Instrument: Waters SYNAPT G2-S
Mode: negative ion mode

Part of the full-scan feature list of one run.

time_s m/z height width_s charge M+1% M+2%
384 405.171 1.8e3 20 - - -
384 505.199 1.5e3 20 - - -
384 397.107 1.3e3 29 - - -
387 481.236 1.3e5 13 1 23 -
387 341.120 3.4e4 17 1 17 -
387 409.105 1.3e4 17 - - -
387 549.221 1.2e4 17 - - -
387 165.091 8.6e3 17 - - -
387 391.192 5.4e3 17 1 19 -
387 617.204 1.9e3 29 - - -
387 295.151 1.8e3 29 - - -
387 427.154 1.8e3 29 - - -
387 367.100 1.7e3 25 - - -
387 233.078 1.6e3 29 - - -
392 343.135 5.6e4 17 1 15 -
392 385.163 2.7e4 17 1 20 46
392 411.121 2.0e4 20 1 20 -
392 175.024 1.9e4 25 1 6 -
392 113.024 1.3e4 25 - - -
392 429.170 1.2e4 13 - - -
392 509.230 1.1e4 25 1 28 -
392 167.107 8.5e3 17 - - -
392 474.169 7.9e3 17 - - -
392 523.210 5.8e3 25 - - -
392 463.247 2.6e3 24 - - -
392 451.151 2.4e3 25 - - -
392 477.206 2.0e3 25 - - -
392 247.094 1.8e3 25 - - -
392 403.191 1.7e3 44 - - -
392 629.342 1.6e3 20 - - -
392 417.170 1.6e3 17 - - -
392 533.286 1.5e3 25 - - -
392 505.163 1.2e3 24 - - -
396 479.221 9.0e4 17 - - -
396 329.157 4.2e4 17 1 16 -
396 389.176 2.6e4 17 1 17 -
396 411.196 2.4e4 17 1 21 29
396 429.206 1.3e4 17 1 27 -
396 523.246 1.2e4 25 1 34 -
396 640.322 8.8e3 20 - - -
396 547.206 7.9e3 24 - - -
396 443.186 7.8e3 17 - - -
396 383.148 5.4e3 13 - - -
396 397.142 4.5e3 17 - - -
396 369.169 4.1e3 20 - - -
396 411.158 3.5e3 17 - - -
396 505.257 3.4e3 17 - - -
396 413.175 3.4e3 37 1 17 -
396 375.144 2.6e3 12 - - -
396 624.327 2.0e3 32 - - -
396 497.192 2.0e3 41 - - -
396 255.158 1.6e3 29 - - -
396 591.231 1.4e3 44 - - -
396 547.092 1.3e3 20 - - -
396 549.186 1.2e3 15 - - -
400 529.256 5.5e3 20 - - -
400 331.136 5.3e3 12 - - -
400 643.358 4.9e3 24 - - -
400 507.215 4.1e3 24 - - -
400 622.311 3.8e3 29 - - -
400 409.180 2.8e3 15 - - -
400 367.207 2.7e3 15 - - -
400 215.127 2.6e3 15 - - -
400 399.122 2.4e3 15 - - -
400 483.178 2.3e3 15 - - -
400 469.196 1.6e3 20 - - -
400 275.088 1.5e3 29 - - -
400 477.093 1.4e3 49 - - -
400 457.161 1.3e3 34 - - -
404 427.191 2.2e4 17 1 25 -
404 527.242 1.8e4 17 - - -
404 461.214 1.8e4 24 - - -
404 415.191 1.1e4 17 1 22 -
404 227.127 6.6e3 17 - - -
404 495.178 4.5e3 20 - - -
404 249.110 3.6e3 20 - - -
404 437.174 2.5e3 29 - - -
404 471.253 2.4e3 29 - - -
404 462.278 1.4e3 20 - - -
407 481.200 2.8e4 15 - - -
407 225.112 8.3e3 20 - - -
407 271.153 6.5e3 15 - - -
407 193.034 4.1e3 54 - - -
407 457.199 3.8e3 29 1 29 -
407 441.170 3.2e3 15 - - -
407 293.134 2.6e3 20 - - -
407 267.158 1.5e3 12 - - -
407 349.198 1.3e3 29 - - -
407 455.222 1.2e3 32 - - -
412 613.347 3.4e4 13 - - -
412 509.267 2.2e4 29 - - -
412 565.291 1.2e4 17 1 31 -
412 313.162 7.6e3 20 - - -
412 367.135 6.7e3 25 - - -
412 461.231 3.3e3 29 1 20 -
412 507.252 3.1e3 32 1 29 -
412 280.619 2.3e3 37 2 36 -
412 485.267 1.7e3 20 - - -
412 333.153 1.6e3 17 - - -
412 385.144 1.5e3 12 - - -
412 157.013 1.2e3 45 - - -
416 567.307 7.4e4 17 1 28 6
416 463.227 1.5e4 17 1 24 -
416 589.288 1.3e4 22 - - -
416 495.215 1.3e4 17 - - -
416 583.302 1.2e4 29 - - -
416 511.209 6.5e3 17 - - -
416 213.148 4.1e3 29 - - -
416 401.213 3.3e3 29 - - -
416 446.284 2.6e3 20 1 33 -
416 497.195 1.8e3 17 - - -
416 605.282 1.6e3 25 - - -
416 232.057 1.3e3 32 - - -
421 511.282 4.1e4 17 1 29 -
421 469.219 1.1e4 25 1 24 10
421 415.210 1.0e4 12 - - -
421 251.125 8.8e3 13 - - -
421 367.153 6.5e3 22 - - -
421 391.192 4.0e3 17 - - -
421 431.222 2.4e3 17 1 38 24
421 464.294 1.5e3 20 - - -
424 528.254 1.4e5 13 1 26 -
424 417.207 4.4e4 17 1 21 -
424 345.151 3.9e4 17 - - -
424 509.230 1.6e4 17 1 27 -
424 413.137 1.3e4 17 - - -
424 439.189 7.2e3 20 1 20 -
424 551.239 6.5e3 29 - - -
424 627.363 6.2e3 13 - - -
424 169.123 4.7e3 29 - - -
424 459.216 4.4e3 29 1 20 -
424 287.608 3.6e3 24 2 31 -
424 487.247 3.2e3 17 - - -
424 241.143 1.2e3 25 - - -
429 465.241 2.0e5 12 1 22 -
429 378.096 4.4e4 24 1 19 -
429 533.227 2.2e4 12 - - -
429 298.141 8.5e3 20 - - -
429 369.150 7.2e3 17 - - -
429 413.211 6.6e3 15 1 25 -
429 405.258 3.3e3 24 - - -
429 238.075 2.4e3 37 2 27 -
433 369.169 1.0e5 12 - - -
433 509.266 6.1e4 17 - - -
433 448.299 2.9e4 20 - - -
433 577.252 8.1e3 20 - - -
433 421.220 8.0e3 32 1 28 9
433 371.168 6.7e3 17 - - -
433 607.337 5.5e3 17 1 36 12
433 245.065 2.6e3 20 2 21 -
433 645.239 1.7e3 37 - - -
433 517.291 1.3e3 33 - - -
433 355.243 1.2e3 20 - - -
436 563.273 8.4e4 28 - - -
436 471.234 3.9e4 12 1 27 10
436 553.290 3.3e3 25 - - -
436 493.216 3.1e3 28 - - -
436 443.221 2.4e3 15 - - -
441 467.256 2.9e3 17 - - -
441 499.282 2.5e3 37 - - -
441 431.222 2.5e3 12 - - -
441 239.082 2.3e3 43 2 30 -
441 255.158 1.4e3 20 - - -
444 493.272 1.7e4 17 - - -
444 489.262 9.5e3 25 - - -
444 446.283 6.2e3 13 - - -
444 224.060 4.7e3 37 2 24 -
444 359.166 2.5e3 13 - - -
444 471.252 1.2e3 20 - - -
449 567.307 1.5e4 21 - - -
449 453.206 6.1e3 25 - - -
453 512.260 1.3e5 20 1 27 9
453 471.235 6.5e3 13 - - -
453 535.244 5.1e3 20 - - -
457 395.201 8.7e3 20 1 20 -
457 397.218 2.8e3 36 1 23 -
457 373.182 2.7e3 15 - - -
457 463.187 1.3e3 20 - - -
461 325.180 2.1e4 36 1 22 4
461 393.166 1.3e3 33 1 26 -
464 293.176 6.7e3 20 1 17 -
477 288.616 3.2e3 43 2 33 -
489 447.232 9.4e3 16 - - -
492 455.238 4.1e3 12 - - -
501 315.250 2.0e3 16 - - -
517 265.145 3.1e3 97 - - -
525 297.239 1.6e3 16 - - -
542 299.256 5.3e3 15 - - -
549 339.196 1.0e4 44 1 20 6
557 297.240 2.1e3 20 1 22 -
565 307.191 1.7e3 32 1 23 -
570 194.904 2.0e3 161 - - -
573 116.928 2.5e4 169 - - -
573 117.928 3.2e3 57 1 14 -
573 274.882 3.1e3 65 - - -
573 299.255 2.3e3 17 - - -
573 342.868 2.1e3 70 - - -
573 216.852 1.6e3 37 - - -
577 327.122 2.8e3 25 - - -
577 337.201 2.4e3 32 1 18 -
577 520.901 1.4e3 206 1 19 -
582 431.186 1.8e3 49 - - -
585 306.819 1.4e3 62 3 40 -
590 238.834 2.5e3 72 - - -
590 222.839 1.5e3 57 1 23 -
594 206.896 1.5e3 70 - - -
598 200.857 2.5e3 88 - - -
605 355.153 8.1e3 15 - - -
605 128.928 1.3e3 149 - - -
614 265.145 3.4e4 28 1 13 5
614 144.923 5.5e3 125 1 14 5
618 297.150 8.0e3 48 1 20 -
618 333.131 1.7e3 28 1 21 -
622 100.933 7.0e3 214 - - -
647 383.184 2.5e3 16 - - -
731 321.170 1.4e3 25 1 18 -
762 311.165 2.5e4 53 1 19 6
767 309.170 4.4e3 28 1 14 -
767 279.160 1.5e3 28 1 17 -
771 379.150 2.1e3 57 1 22 8
787 134.894 4.5e3 116 - - -
787 136.891 1.6e3 125 - - -
791 129.975 1.7e3 65 - - -
791 293.175 1.5e3 28 - - -
795 264.931 4.5e3 44 1 10 11
795 416.876 3.3e3 63 - - -
795 788.750 3.2e3 15 1 29 37
795 568.820 3.2e3 24 - - -
795 720.765 2.4e3 24 - - -
795 348.890 2.3e3 80 - - -
795 652.780 2.1e3 32 - - -
795 500.835 1.9e3 100 - - -
795 804.725 1.4e3 20 - - -
795 762.748 1.3e3 20 - - -
795 706.792 1.2e3 15 - - -
799 248.958 3.8e4 24 - - -
799 112.985 3.1e4 20 - - -
799 180.972 1.4e4 24 1 3 -
799 332.917 7.9e3 15 - - -
799 552.847 5.6e3 20 - - -
799 772.777 5.4e3 15 1 21 23
799 484.862 5.0e3 20 1 14 -
799 840.763 4.9e3 15 - - -
799 704.791 4.6e3 15 - - -
799 636.806 3.7e3 20 1 17 -
799 306.915 3.0e3 25 - - -
799 238.929 2.5e3 33 - - -
799 102.957 1.6e3 53 - - -
799 678.791 1.4e3 15 - - -
803 316.944 3.4e4 20 - - -
803 730.799 1.4e3 15 - - -
807 325.180 2.8e3 25 - - -
811 116.928 2.2e4 17 - - -
811 421.220 2.9e3 17 - - -
811 117.928 2.7e3 17 - - -
811 288.616 1.8e3 12 - - -
811 200.880 1.6e3 12 - - -
811 168.988 1.5e3 21 - - -
816 224.060 1.9e3 20 2 25 -
816 239.083 1.3e3 16 - - -
819 146.937 1.7e3 32 - - -
824 235.924 8.1e3 48 1 8 -
824 101.941 4.2e3 48 1 4 -
824 190.927 2.2e3 23 1 11 -
827 145.930 1.5e4 43 - - -
827 352.849 5.7e3 31 1 13 6
827 420.834 3.7e3 31 1 22 -
827 356.826 2.9e3 36 1 17 -
827 262.855 2.5e3 23 - - -
827 207.929 2.4e3 43 1 13 -
827 424.811 2.2e3 36 - - -
827 365.881 1.3e3 56 - - -
827 488.820 1.2e3 40 - - -
839 317.877 1.4e3 56 - - -
